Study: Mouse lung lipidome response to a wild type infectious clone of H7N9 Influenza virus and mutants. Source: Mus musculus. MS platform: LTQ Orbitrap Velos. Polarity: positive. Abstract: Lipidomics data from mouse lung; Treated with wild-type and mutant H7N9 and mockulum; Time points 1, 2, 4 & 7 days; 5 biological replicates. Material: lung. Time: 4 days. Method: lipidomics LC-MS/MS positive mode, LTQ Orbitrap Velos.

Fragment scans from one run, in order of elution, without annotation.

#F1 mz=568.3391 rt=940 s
183.9757;22 / 427.4056;6 / 481.2434;5 / 505.3992;5 / 523.3032;19 / 550.3439;100 / 550.9809;7

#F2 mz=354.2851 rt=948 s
103.0346;100 / 175.0533;66 / 309.1925;6 / 336.1970;11 / 337.2041;35

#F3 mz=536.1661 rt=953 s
147.0655;5 / 149.0448;57 / 167.0552;10 / 184.0732;8 / 221.0841;12 / 223.0634;10 / 239.0946;6 / 281.0510;81 / 299.0616;100 / 326.9652;7 / 341.0177;10 / 344.9760;22 / 359.0281;15 / 415.0363;46

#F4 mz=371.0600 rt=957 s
129.0599;19 / 147.0717;16 / 195.0477;28 / 241.2074;24 / 259.1494;55 / 295.0705;12 / 311.1670;14 / 313.0840;5 / 325.3223;6 / 326.3113;9 / 329.0411;100 / 353.0650;38 / 354.2494;8 / 355.0854;44

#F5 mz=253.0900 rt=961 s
123.0481;5 / 169.0086;9 / 175.0700;11 / 193.0778;23 / 195.0815;35 / 207.1279;8 / 211.0902;57 / 235.1687;100

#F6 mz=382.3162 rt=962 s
103.0459;100 / 175.0261;53 / 319.1448;5 / 321.9473;8 / 337.1902;26 / 346.0257;5 / 347.1400;4 / 364.3069;35 / 365.2621;18

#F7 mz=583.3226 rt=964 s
341.3682;27 / 427.4799;5 / 451.3139;5 / 523.5779;4 / 525.3840;5 / 538.4839;14 / 565.3773;100 / 566.4087;6 / 583.3311;15

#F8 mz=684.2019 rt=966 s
149.0447;33 / 184.0731;23 / 221.0842;39 / 225.0425;32 / 239.0947;17 / 281.0508;12 / 285.0100;25 / 299.0617;16 / 341.0178;71 / 355.0694;66 / 359.0283;100 / 400.9862;10 / 429.0882;36 / 475.0005;5

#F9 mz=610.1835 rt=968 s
149.0448;15 / 184.0732;52 / 221.0841;27 / 239.0945;12 / 266.9986;5 / 281.0511;17 / 285.0095;28 / 299.0616;18 / 344.9764;5 / 355.0696;100 / 400.9845;11 / 415.0362;9 / 418.9947;7

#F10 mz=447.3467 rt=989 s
99.0591;14 / 141.0624;83 / 149.0275;7 / 289.0837;100 / 307.1351;36 / 353.2951;8 / 384.2933;8 / 388.6693;5 / 391.2403;18 / 392.1497;6 / 402.3109;10 / 411.4093;4 / 429.4034;22 / 431.1054;82

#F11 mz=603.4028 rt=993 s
518.3367;51 / 545.3458;100 / 585.4652;11 / 586.4382;5

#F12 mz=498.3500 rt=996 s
104.1070;5 / 184.0732;100 / 185.0769;40 / 186.0775;31

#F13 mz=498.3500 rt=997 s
184.0221;73 / 184.9763;35 / 185.9814;24 / 435.3602;5 / 478.3992;4 / 480.3438;100 / 481.3166;6

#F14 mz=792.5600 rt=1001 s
605.7263;15 / 606.6307;20 / 607.6205;100 / 651.6177;5 / 774.5242;12 / 775.5833;5

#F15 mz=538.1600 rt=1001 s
149.0448;100 / 151.0415;25 / 167.0554;19 / 221.0837;14 / 281.0510;64 / 282.0519;32 / 283.0482;69 / 299.0618;81 / 300.0620;38 / 301.0589;92 / 346.9741;34 / 361.0272;20 / 397.2945;26 / 417.0341;67

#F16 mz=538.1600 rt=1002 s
281.0740;10 / 282.0183;5 / 282.9815;15 / 397.3323;15 / 493.3643;12 / 505.0642;41 / 520.4133;19 / 521.1271;100

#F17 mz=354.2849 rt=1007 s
103.0673;100 / 175.0694;63 / 309.2666;6 / 336.4038;14 / 337.2174;36

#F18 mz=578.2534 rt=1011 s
250.0342;16 / 267.9019;13 / 278.0598;6 / 294.0566;13 / 321.9517;100 / 437.3600;8 / 449.1544;7 / 488.1790;5 / 504.3860;6 / 518.2713;19 / 520.3173;8 / 533.3622;8 / 560.2733;93 / 561.2825;7

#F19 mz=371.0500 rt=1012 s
116.9681;15 / 195.0359;100 / 268.9497;8 / 310.9970;10 / 329.0074;12 / 353.0436;4 / 371.0547;6

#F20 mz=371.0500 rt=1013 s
128.9434;15 / 146.9658;17 / 194.9396;22 / 241.1293;20 / 259.1758;63 / 268.2773;5 / 268.9823;5 / 295.0359;10 / 310.9681;17 / 328.9362;100 / 329.9395;5 / 353.1833;26 / 354.2270;7 / 355.0450;31

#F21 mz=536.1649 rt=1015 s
147.0656;5 / 149.0449;60 / 167.0553;12 / 221.0841;13 / 223.0634;12 / 225.0426;5 / 239.0947;6 / 281.0512;83 / 299.0618;100 / 326.9661;8 / 341.0181;9 / 344.9763;24 / 359.0286;16 / 415.0367;41

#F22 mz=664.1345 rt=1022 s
184.0241;9 / 479.3206;8 / 607.5266;8 / 608.4827;12 / 619.5354;4 / 621.4775;100 / 645.5827;11 / 646.5197;27 / 647.5002;22

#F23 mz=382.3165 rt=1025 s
103.0404;100 / 175.1584;55 / 337.1787;40 / 364.4042;25 / 365.3174;16

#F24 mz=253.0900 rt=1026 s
123.1537;10 / 137.1100;4 / 165.0601;5 / 169.1091;6 / 179.1535;6 / 193.0233;14 / 195.0166;46 / 197.1473;6 / 207.2210;24 / 210.9713;50 / 217.1741;20 / 224.8819;6 / 235.0981;100

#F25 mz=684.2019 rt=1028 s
149.0448;31 / 184.0732;21 / 221.0842;41 / 225.0430;32 / 239.0947;17 / 281.0508;14 / 285.0096;22 / 299.0611;17 / 341.0180;81 / 355.0694;58 / 359.0287;100 / 400.9841;13 / 429.0893;37 / 639.2841;9

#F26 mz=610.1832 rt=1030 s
149.0448;17 / 184.0732;45 / 221.0840;26 / 239.0946;12 / 266.9989;5 / 281.0511;14 / 285.0096;29 / 299.0617;17 / 344.9764;6 / 355.0697;100 / 400.9846;12 / 415.0365;10 / 418.9945;6 / 425.3260;6

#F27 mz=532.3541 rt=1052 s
391.2629;14 / 431.1852;23 / 487.2768;100 / 515.3911;5

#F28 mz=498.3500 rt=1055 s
104.1070;48 / 105.1103;16 / 184.0731;100 / 185.0768;38 / 186.0775;28 / 480.3355;10 / 498.3459;22

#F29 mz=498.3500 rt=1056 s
104.0774;10 / 184.0404;28 / 185.0140;12 / 186.0169;7 / 478.4167;5 / 479.3908;50 / 480.3529;100 / 481.0303;5

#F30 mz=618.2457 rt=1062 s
184.0404;12 / 225.9345;64 / 288.9650;4 / 305.9849;22 / 345.9522;6 / 477.5756;8 / 478.3416;61 / 516.3882;5 / 558.3591;4 / 559.2602;5 / 573.3678;6 / 574.4186;100 / 600.2205;68 / 601.3145;13
